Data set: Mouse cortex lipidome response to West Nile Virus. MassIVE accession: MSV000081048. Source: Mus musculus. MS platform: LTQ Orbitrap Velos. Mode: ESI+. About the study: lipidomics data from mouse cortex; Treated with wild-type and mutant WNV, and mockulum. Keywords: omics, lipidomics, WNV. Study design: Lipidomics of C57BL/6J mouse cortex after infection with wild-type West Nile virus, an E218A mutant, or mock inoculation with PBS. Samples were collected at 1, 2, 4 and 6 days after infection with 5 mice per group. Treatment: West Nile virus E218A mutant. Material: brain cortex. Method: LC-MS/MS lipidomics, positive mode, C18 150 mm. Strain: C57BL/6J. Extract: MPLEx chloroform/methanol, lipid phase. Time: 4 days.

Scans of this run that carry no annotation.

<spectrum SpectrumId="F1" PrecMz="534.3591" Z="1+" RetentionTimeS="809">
<mz>432.2416 433.2445 488.3387 489.2932</mz>
<intensity>7.5 17.8 15.7 100.0</intensity>
</spectrum>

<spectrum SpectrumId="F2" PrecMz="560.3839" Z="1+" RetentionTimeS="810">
<mz>233.1562 236.1744 250.1688 266.0484 267.0818 272.2386 305.2025 320.3585 406.4392 417.3300 428.3853 431.6955 432.3965 444.1080 448.4147 463.3777 487.3275 488.2757 498.3147 501.0863 515.4254 516.4916 517.4167 520.2863 525.7050 526.4702 543.4807 544.4776</mz>
<intensity>7.4 7.3 6.2 29.4 7.6 6.1 7.9 8.9 6.3 9.6 7.0 9.0 10.1 6.9 7.3 10.1 6.4 17.6 16.5 14.1 12.5 100.0 12.3 7.5 24.6 21.2 57.3 21.1</intensity>
</spectrum>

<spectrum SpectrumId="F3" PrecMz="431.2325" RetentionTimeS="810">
<mz>98.9840 206.0730 208.9525 210.9497 223.0988 233.0838 263.0462 319.1086 375.1709</mz>
<intensity>100.0 2.8 13.5 5.6 5.5 2.7 11.7 48.8 48.6</intensity>
</spectrum>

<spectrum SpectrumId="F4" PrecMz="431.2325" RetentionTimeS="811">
<mz>208.9060 318.9196 320.9357 375.1585</mz>
<intensity>2.8 14.8 29.7 100.0</intensity>
</spectrum>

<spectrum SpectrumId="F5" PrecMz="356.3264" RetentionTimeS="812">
<mz>142.0095 272.1268 299.0107 315.1970 338.9025 340.2018</mz>
<intensity>15.8 19.8 41.2 40.3 100.0 25.2</intensity>
</spectrum>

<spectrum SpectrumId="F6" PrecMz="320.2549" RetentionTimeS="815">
<mz>263.0462 264.0495 302.2469 303.1695 320.2545</mz>
<intensity>9.3 30.7 2.5 1.6 100.0</intensity>
</spectrum>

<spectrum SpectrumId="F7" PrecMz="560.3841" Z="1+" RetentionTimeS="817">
<mz>161.0851 176.9486 280.2714 323.2640 359.6656 360.3988 364.2392 381.3147 403.1940 410.9513 431.7594 435.3083 462.4001 469.4883 470.9144 476.3199 481.4149 483.2220 487.3472 497.4034 500.3286 507.5769 515.3831 524.5515 525.3063 542.5657 543.3894 551.2808</mz>
<intensity>6.1 5.0 23.0 4.9 8.0 5.0 7.5 5.7 31.9 6.7 12.9 22.1 7.5 8.9 7.4 8.3 7.6 7.6 34.3 17.7 10.6 6.8 100.0 10.9 20.7 86.8 64.8 5.2</intensity>
</spectrum>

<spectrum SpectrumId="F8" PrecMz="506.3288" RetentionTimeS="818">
<mz>168.0704 283.0873 363.1136 404.1009 408.1045 424.4028 425.2652 457.1188 462.1901 488.1563 489.4039 496.1145</mz>
<intensity>9.7 3.3 7.7 6.0 8.7 5.1 3.7 3.2 11.9 3.1 100.0 8.4</intensity>
</spectrum>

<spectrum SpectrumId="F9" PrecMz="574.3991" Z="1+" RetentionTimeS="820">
<mz>222.9982 243.1089 272.1385 283.1599 309.2250 333.1861 334.3820 335.2982 367.4043 389.3833 399.4402 431.2253 439.1890 446.8114 485.4786 487.2861 492.2254 493.2985 511.4243 515.6771 516.5467 524.4477 529.4417 530.4779 531.8545 555.5524 556.4020 557.4332</mz>
<intensity>6.1 10.5 6.7 11.0 10.3 8.9 9.3 11.3 6.4 19.8 11.1 20.8 6.2 8.2 13.5 48.7 8.9 11.1 6.6 11.7 21.9 10.0 100.0 7.4 8.6 11.0 57.0 12.6</intensity>
</spectrum>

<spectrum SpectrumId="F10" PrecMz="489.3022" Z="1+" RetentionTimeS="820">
<mz>121.0639 128.9529 165.0885 201.1479 263.0439 264.0481 265.0504 319.1087 320.1118 321.1147 375.1693 376.1737 377.1769 433.2355 455.3524</mz>
<intensity>2.5 3.2 2.3 3.5 4.7 7.2 6.2 16.0 47.1 45.0 6.7 65.2 100.0 3.5 4.0</intensity>
</spectrum>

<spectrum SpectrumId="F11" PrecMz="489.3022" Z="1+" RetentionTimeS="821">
<mz>376.2275 377.2154 401.4061 432.3446 433.2335 434.0710 460.9597</mz>
<intensity>5.9 13.8 2.4 33.6 100.0 7.4 3.0</intensity>
</spectrum>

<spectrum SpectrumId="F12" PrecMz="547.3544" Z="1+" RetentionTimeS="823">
<mz>249.9744 253.2129 267.1936 283.1310 329.1320 332.8981 387.3695 399.3603 404.4303 426.8861 445.4937 449.3599 464.1490 483.8488 484.4953 485.4147 487.2722 488.4460 489.1306 491.0130 502.4395 504.4355 511.1761 514.6520 525.6975 529.1954 530.3572 538.7645</mz>
<intensity>9.0 16.9 16.5 22.7 7.4 8.7 7.7 9.0 7.2 19.4 8.8 28.2 5.7 21.4 32.2 8.3 47.9 41.3 5.9 13.5 24.9 20.0 15.3 6.9 16.3 100.0 89.9 51.3</intensity>
</spectrum>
